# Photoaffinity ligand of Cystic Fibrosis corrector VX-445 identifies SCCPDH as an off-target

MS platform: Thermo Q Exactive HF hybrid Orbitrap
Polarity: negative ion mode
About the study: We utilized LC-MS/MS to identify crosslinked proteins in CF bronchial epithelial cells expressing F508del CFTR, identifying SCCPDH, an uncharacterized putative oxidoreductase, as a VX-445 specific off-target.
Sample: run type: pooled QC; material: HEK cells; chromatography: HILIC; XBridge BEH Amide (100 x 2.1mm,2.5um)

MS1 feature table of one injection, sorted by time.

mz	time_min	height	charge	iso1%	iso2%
413.026	4.84	2.5e4	-	-	-
78.959	4.84	2.4e4	-	-	-
359.056	4.84	1.6e5	1	12	-
274.089	4.84	1.5e5	-	-	-
165.074	4.84	1.4e5	-	-	-
101.024	4.84	7.9e4	-	-	-
285.001	4.84	5.3e4	-	-	-
235.003	4.84	5.2e4	-	-	-
181.991	4.84	5.2e4	-	-	-
351.005	4.84	4.1e4	-	-	-
176.998	4.84	4.0e4	-	-	-
119.034	4.84	3.8e4	-	-	-
352.186	4.84	3.2e4	-	-	-
162.998	4.84	2.7e4	-	-	-
447.027	4.84	2.6e4	-	-	-
249.019	4.84	2.5e4	-	-	-
217.013	4.84	2.4e4	-	-	-
271.001	4.84	2.3e4	-	-	-
185.006	4.85	3.5e4	-	-	-
337.029	4.85	3.0e4	-	-	-
451.002	4.85	2.7e4	-	-	-
373.010	4.85	4.4e4	-	-	-
317.007	4.85	4.2e4	-	-	-
387.026	4.85	2.9e4	-	-	-
188.998	4.85	2.8e4	-	-	-
117.019	4.85	2.6e4	-	-	-
308.998	4.86	4.1e4	-	-	-
437.023	4.86	3.1e4	-	-	-
342.076	4.86	2.7e4	-	-	-
365.024	4.86	2.4e4	-	-	-
229.937	4.86	2.4e4	-	-	-
154.088	4.86	1.4e5	-	-	-
187.941	4.86	1.2e5	-	-	-
323.013	4.86	4.9e4	-	-	-
144.991	4.86	4.9e4	-	-	-
209.004	4.86	4.5e4	-	-	-
258.110	4.86	2.7e4	-	-	-
384.994	4.86	2.3e4	-	-	-
232.932	4.86	6.3e4	-	-	-
291.007	4.86	5.6e4	-	-	-
259.001	4.86	5.2e4	-	-	-
341.004	4.86	4.4e4	-	-	-
301.012	4.86	2.8e4	-	-	-
283.001	4.86	2.7e4	-	-	-
159.029	4.86	2.4e4	-	-	-
232.059	4.87	6.0e4	-	-	-
172.126	4.87	3.9e4	-	-	-
217.030	4.87	3.3e4	-	-	-
399.010	4.87	3.2e4	-	-	-
223.000	4.87	2.7e4	-	-	-
131.009	4.87	2.5e4	-	-	-
179.056	4.87	3.5e4	-	-	-
302.991	4.87	2.6e4	-	-	-
389.006	4.87	2.4e4	-	-	-
273.017	4.88	4.4e4	-	-	-
152.996	4.88	4.2e4	-	-	-
415.021	4.88	2.7e4	-	-	-
497.024	4.88	2.3e4	-	-	-
172.124	4.88	4.6e4	-	-	-
445.176	4.88	3.6e4	-	-	-
469.029	4.88	2.9e4	-	-	-
172.957	4.88	2.6e4	-	-	-
417.001	4.88	2.5e4	-	-	-
451.039	4.88	2.3e4	-	-	-
296.074	4.89	5.0e4	-	-	-
318.052	4.89	4.9e4	-	-	-
233.078	4.89	3.7e4	-	-	-
333.018	4.89	2.8e4	-	-	-
215.033	4.89	9.0e4	-	-	-
82.954	4.89	3.8e4	-	-	-
308.097	4.89	3.2e4	-	-	-
223.020	4.90	2.3e4	-	-	-
269.055	4.90	1.1e5	-	-	-
271.052	4.90	3.5e4	-	-	-
297.995	4.90	4.8e4	-	-	-
143.046	4.90	3.2e4	-	-	-
299.992	4.91	3.1e4	-	-	-
154.062	4.92	9.3e4	-	-	-
242.078	4.92	3.0e4	-	-	-
358.995	4.92	2.8e4	-	-	-
219.070	4.96	5.2e4	-	-	-
334.998	4.96	2.8e4	-	-	-
276.018	4.97	4.3e4	-	-	-
268.963	4.98	8.4e4	-	-	-
349.089	4.98	5.6e4	-	-	-
252.994	4.98	4.1e4	-	-	-
176.044	4.98	1.5e5	1	8	-
106.040	4.98	1.1e5	-	-	-
449.007	4.98	2.7e4	-	-	-
242.028	4.99	7.0e4	-	-	-
131.053	4.99	4.3e4	-	-	-
424.991	4.99	3.1e4	-	-	-
495.029	4.99	2.3e4	-	-	-
112.040	4.99	9.6e4	-	-	-
220.988	4.99	4.8e4	-	-	-
176.047	4.99	2.9e4	-	-	-
114.019	5.00	1.4e5	-	-	-
156.030	5.01	7.5e4	-	-	-
115.003	5.01	6.1e4	-	-	-
403.009	5.01	3.5e4	-	-	-
132.029	5.01	2.8e4	-	-	-
568.101	5.01	6.2e4	1	25	-
188.981	5.01	3.6e4	-	-	-
174.082	5.01	2.8e4	-	-	-
173.998	5.01	2.6e4	-	-	-
393.053	5.02	6.0e4	-	-	-
600.039	5.02	2.4e4	-	-	-
174.045	5.02	7.6e4	-	-	-
156.030	5.02	5.9e4	-	-	-
174.046	5.02	3.3e4	-	-	-
273.966	5.03	6.3e4	-	-	-
264.010	5.04	7.3e4	-	-	-
415.035	5.04	3.0e4	-	-	-
139.051	5.04	2.8e4	-	-	-
259.018	5.04	2.5e4	-	-	-
174.037	5.05	4.7e4	-	-	-
263.937	5.05	2.8e4	-	-	-
243.062	5.08	6.1e4	-	-	-
197.066	5.08	7.9e4	-	-	-
146.938	5.08	6.1e4	-	-	-
325.065	5.09	5.2e4	-	-	-
280.104	5.11	6.7e4	-	-	-
187.860	5.11	4.3e4	-	-	-
347.047	5.11	4.6e4	1	17	-
378.985	5.11	2.3e4	-	-	-
253.908	5.12	1.0e5	-	-	-
227.960	5.12	4.7e4	-	-	-
255.905	5.12	7.1e4	-	-	-
430.085	5.12	4.0e4	-	-	-
295.948	5.12	3.0e4	-	-	-
346.974	5.12	2.5e4	-	-	-
308.099	5.13	1.1e5	-	-	-
213.013	5.13	7.4e4	-	-	-
164.835	5.13	7.4e4	-	-	-
257.078	5.13	6.9e4	1	10	-
247.994	5.13	3.5e4	-	-	-
196.022	5.14	1.7e5	1	8	-
217.931	5.14	3.4e4	-	-	-
160.841	5.15	2.3e5	-	-	-
189.858	5.15	3.4e4	-	-	-
162.838	5.15	2.2e5	-	-	-
185.993	5.15	6.4e4	-	-	-
187.990	5.16	2.3e4	-	-	-
95.025	5.18	2.3e4	-	-	-
116.928	5.20	4.0e4	-	-	-
344.005	5.21	2.7e4	-	-	-
276.018	5.22	1.1e5	1	8	-
429.094	5.22	3.1e4	-	-	-
187.037	5.22	7.4e4	-	-	-
146.965	5.22	3.7e4	-	-	-
174.956	5.22	2.7e4	-	-	-
189.034	5.22	2.6e4	-	-	-
151.060	5.22	1.2e5	-	-	-
265.989	5.22	3.4e4	-	-	-
198.074	5.23	7.3e4	-	-	-
361.107	5.23	4.6e4	-	-	-
102.957	5.23	2.4e4	-	-	-
282.085	5.23	1.1e5	-	-	-
242.052	5.24	4.3e4	-	-	-
293.049	5.24	4.2e4	-	-	-
350.072	5.24	2.4e4	-	-	-
162.982	5.24	2.3e4	-	-	-
231.023	5.25	7.7e4	-	-	-
74.025	5.25	4.2e4	-	-	-
107.025	5.25	3.3e4	-	-	-
104.035	5.25	2.9e4	-	-	-
315.081	5.26	6.6e4	-	-	-
204.004	5.26	2.9e4	-	-	-
326.109	5.26	1.5e5	1	12	-
98.025	5.26	6.3e4	-	-	-
214.033	5.27	1.1e5	1	7	-
116.035	5.27	8.5e4	-	-	-
269.088	5.27	5.1e4	-	-	-
367.136	5.27	2.6e4	-	-	-
310.151	5.27	3.7e4	-	-	-
225.061	5.27	3.5e4	-	-	-
208.072	5.27	2.6e4	-	-	-
179.056	5.28	1.6e5	1	6	-
331.055	5.28	4.0e4	-	-	-
465.918	5.28	2.3e4	-	-	-
230.007	5.29	1.2e5	1	6	6
481.892	5.29	4.6e4	-	-	-
214.048	5.29	4.3e4	1	18	-
397.930	5.29	4.2e4	-	-	-
565.854	5.30	4.0e4	-	-	-
649.816	5.30	3.1e4	-	-	-
130.957	5.31	2.3e5	-	-	-
927.594	5.37	1.8e5	-	-	-
886.115	5.37	7.9e4	-	-	-
844.134	5.37	6.2e4	-	-	-
927.097	5.37	4.0e4	-	-	-
1014.057	5.37	2.8e4	-	-	-
720.687	5.38	9.0e4	-	-	-
635.730	5.38	4.5e4	-	-	-
717.192	5.38	3.5e4	-	-	-
760.670	5.38	1.3e5	-	-	-
719.691	5.38	5.5e4	-	-	-
929.095	5.38	3.6e4	-	-	-
214.919	5.39	2.0e5	1	5	-
130.963	5.39	2.0e5	-	-	-
804.649	5.39	1.0e5	1	16	18
845.133	5.39	5.1e4	-	-	-
885.116	5.39	4.9e4	-	-	-
213.924	5.39	4.5e4	-	-	-
131.960	5.39	4.2e4	-	-	-
888.113	5.39	3.7e4	-	-	-
846.631	5.39	3.1e4	-	-	-
928.594	5.39	1.6e5	1	51	-
926.595	5.39	1.3e5	-	-	-
1012.555	5.39	9.9e4	1	74	-
969.077	5.39	4.2e4	-	-	-
1013.056	5.39	3.8e4	2	192	-
968.576	5.39	2.1e5	1	86	-
803.651	5.39	9.9e4	-	-	-
636.725	5.39	9.6e4	-	-	-
675.709	5.39	5.6e4	1	48	-
761.669	5.39	5.1e4	-	-	-
972.075	5.39	3.9e4	2	167	-
442.813	5.39	2.9e4	-	-	-
70.306	5.39	2.4e4	-	-	-
759.671	5.40	2.1e5	-	-	-
552.763	5.40	1.2e5	-	-	-
384.840	5.40	1.1e5	-	-	-
468.801	5.40	1.1e5	-	-	-
928.096	5.40	7.0e4	-	-	-
801.154	5.40	5.8e4	-	-	-
300.879	5.40	5.6e4	-	-	-
887.114	5.40	5.4e4	-	-	-
718.192	5.40	3.5e4	-	-	-
1011.058	5.40	3.0e4	-	-	-
74.222	5.40	2.4e4	-	-	-
842.633	5.40	1.9e5	-	-	-
112.985	5.40	1.8e5	-	-	-
758.672	5.40	1.6e5	-	-	-
1010.556	5.40	6.4e4	-	-	-
760.172	5.40	5.2e4	1	70	29
843.135	5.40	4.8e4	-	-	-
674.710	5.40	3.8e4	-	-	-
1011.556	5.41	1.6e5	-	-	-
888.611	5.41	8.9e4	-	-	-
467.806	5.41	5.9e4	-	-	-
930.094	5.41	3.1e4	2	111	-
802.153	5.41	8.1e4	-	-	-
846.133	5.41	2.9e4	-	-	-
1014.553	5.41	2.3e4	-	-	-
845.631	5.42	7.0e4	-	-	-
970.076	5.42	6.4e4	1	81	-
1012.057	5.42	4.0e4	-	-	-
804.152	5.42	2.3e4	-	-	-
759.173	5.43	4.4e4	-	-	-
878.626	5.44	2.4e4	-	-	-
877.627	5.46	2.7e4	-	-	-
232.005	5.46	1.1e5	-	-	-
895.156	5.46	2.4e4	-	-	-
919.607	5.47	2.5e4	-	-	-
835.646	5.47	2.3e4	1	77	-
483.890	5.49	2.4e4	-	-	-
700.717	5.49	3.0e4	-	-	-
784.679	5.49	2.7e4	1	25	61
399.928	5.50	2.7e4	-	-	-
289.102	5.50	1.1e5	1	18	5
616.755	5.50	3.9e4	-	-	-
333.092	5.51	4.8e4	1	18	-
448.831	5.52	5.6e4	1	8	35
532.793	5.52	5.7e4	-	-	-
152.986	5.52	3.9e4	-	-	-
216.031	5.53	2.5e4	-	-	-
364.870	5.53	6.9e4	-	-	-
280.909	5.53	6.2e4	-	-	-
196.947	5.53	2.9e4	-	-	-
358.851	5.53	2.4e4	-	-	-
348.896	5.55	2.5e4	-	-	-
264.935	5.56	2.3e4	-	-	-
167.020	5.56	8.3e4	-	-	-
179.056	5.57	2.1e5	1	6	-
225.061	5.57	5.6e4	-	-	-
161.045	5.57	2.7e4	-	-	-
269.088	5.57	8.5e4	1	9	-
71.014	5.57	3.4e4	-	-	-
328.107	5.57	3.0e4	-	-	-
119.034	5.57	2.8e4	-	-	-
128.035	5.58	6.1e4	-	-	-
266.088	5.58	3.2e4	-	-	-
299.121	5.58	2.9e4	-	-	-
208.072	5.58	2.8e4	-	-	-
310.115	5.58	2.8e4	-	-	-
105.019	5.59	6.3e4	-	-	-
469.283	5.59	2.7e4	-	-	-
187.072	5.59	1.6e5	1	7	-
187.108	5.60	5.5e4	-	-	-
173.056	5.61	6.8e4	-	-	-
146.082	5.61	5.5e4	-	-	-
259.130	5.61	3.0e4	-	-	-
88.040	5.61	2.3e4	-	-	-
132.029	5.61	1.4e5	-	-	-
203.067	5.61	8.0e4	-	-	-
555.484	5.61	6.6e4	1	24	-
174.040	5.61	4.6e4	-	-	-
216.163	5.61	2.1e5	-	-	-
206.103	5.61	1.4e5	1	10	-
385.322	5.61	8.7e4	1	15	-
220.988	5.61	5.3e4	-	-	-
214.153	5.61	3.0e4	-	-	-
175.035	5.62	1.5e5	-	-	-
154.965	5.62	6.3e4	-	-	-
235.003	5.62	5.1e4	-	-	-
94.981	5.62	3.0e4	-	-	-
198.991	5.62	2.8e4	-	-	-
110.024	5.62	2.5e4	-	-	-
92.996	5.62	8.5e4	-	-	-
138.970	5.62	4.6e4	-	-	-
197.149	5.62	4.5e4	-	-	-
147.029	5.62	4.5e4	-	-	-
96.960	5.62	3.6e4	-	-	-
267.010	5.62	2.6e4	-	-	-
660.387	5.62	2.5e4	-	-	-
285.073	5.63	1.5e5	1	15	-
490.224	5.63	1.0e5	1	18	-
232.065	5.63	7.2e4	1	16	-
133.014	5.63	6.4e4	-	-	-
173.009	5.63	5.2e4	-	-	-
217.013	5.63	4.9e4	-	-	-
473.245	5.63	4.6e4	1	22	-
243.062	5.63	4.4e4	-	-	-
217.164	5.63	2.6e4	-	-	-
202.997	5.63	1.9e5	-	-	-
302.099	5.63	1.5e5	1	15	-
185.006	5.63	9.6e4	-	-	-
275.089	5.63	5.8e4	-	-	-
101.024	5.63	5.2e4	-	-	-
378.098	5.63	4.3e4	-	-	-
167.016	5.63	3.5e4	-	-	-
273.017	5.63	3.2e4	-	-	-
289.068	5.63	2.3e4	-	-	-
191.019	5.64	2.7e4	-	-	-
240.051	5.64	4.0e4	-	-	-
226.995	5.64	3.2e4	-	-	-
283.147	5.64	2.8e4	-	-	-
304.079	5.64	4.4e4	-	-	-
355.020	5.64	3.0e4	-	-	-
176.998	5.64	2.8e4	-	-	-
218.988	5.64	2.6e4	-	-	-
231.932	5.65	1.4e5	-	-	-
368.999	5.65	2.3e4	-	-	-
188.981	5.65	1.2e5	-	-	-
256.059	5.66	4.0e4	-	-	-
341.004	5.66	3.8e4	-	-	-
144.991	5.66	3.7e4	-	-	-
323.014	5.66	3.6e4	-	-	-
373.010	5.66	3.4e4	-	-	-
187.941	5.66	3.4e4	-	-	-
130.992	5.66	3.0e4	-	-	-
351.009	5.66	2.8e4	-	-	-
358.019	5.66	2.7e4	-	-	-
152.996	5.66	2.6e4	-	-	-
342.044	5.67	6.7e4	1	12	-
116.928	5.67	3.9e4	-	-	-
209.004	5.67	2.8e4	-	-	-
325.065	5.67	2.8e4	-	-	-
106.041	5.67	8.8e4	-	-	-
96.970	5.67	7.0e4	-	-	-
134.865	5.67	6.1e4	-	-	-
259.001	5.67	3.8e4	-	-	-
134.864	5.68	9.6e4	-	-	-
136.862	5.68	4.5e4	-	-	-
132.867	5.68	1.7e5	-	-	-
190.928	5.68	1.2e5	-	-	-
146.938	5.68	7.5e4	-	-	-
269.088	5.72	7.4e4	1	12	-
225.061	5.72	8.6e4	-	-	-
71.014	5.72	4.1e4	-	-	-
291.007	5.72	3.9e4	-	-	-
293.049	5.72	3.9e4	-	-	-
161.045	5.72	3.3e4	-	-	-
242.052	5.74	3.5e4	-	-	-
217.030	5.75	7.5e4	-	-	-
113.024	5.75	3.2e4	-	-	-
289.102	5.76	4.0e4	1	16	-
308.998	5.76	2.8e4	-	-	-
263.097	5.79	2.4e4	-	-	-
102.957	5.80	3.0e4	-	-	-
262.002	5.82	3.5e4	-	-	-
164.956	5.83	2.4e4	-	-	-
174.956	5.83	4.3e4	-	-	-
270.052	5.84	4.5e4	-	-	-
78.959	5.85	2.3e4	-	-	-
241.010	5.87	3.1e4	-	-	-
264.028	5.88	3.3e4	-	-	-
146.987	5.89	2.6e4	-	-	-
300.026	5.89	2.4e4	-	-	-
399.096	5.89	3.6e4	-	-	-
170.987	5.90	4.0e4	-	-	-
146.965	5.90	3.8e4	-	-	-
360.130	5.90	3.8e4	-	-	-
387.026	5.90	2.3e4	-	-	-
383.123	5.91	1.9e5	1	19	-
265.044	5.91	3.9e4	-	-	-
238.025	5.91	3.1e4	-	-	-
172.957	5.92	4.7e4	-	-	-
451.110	5.92	3.1e4	-	-	-
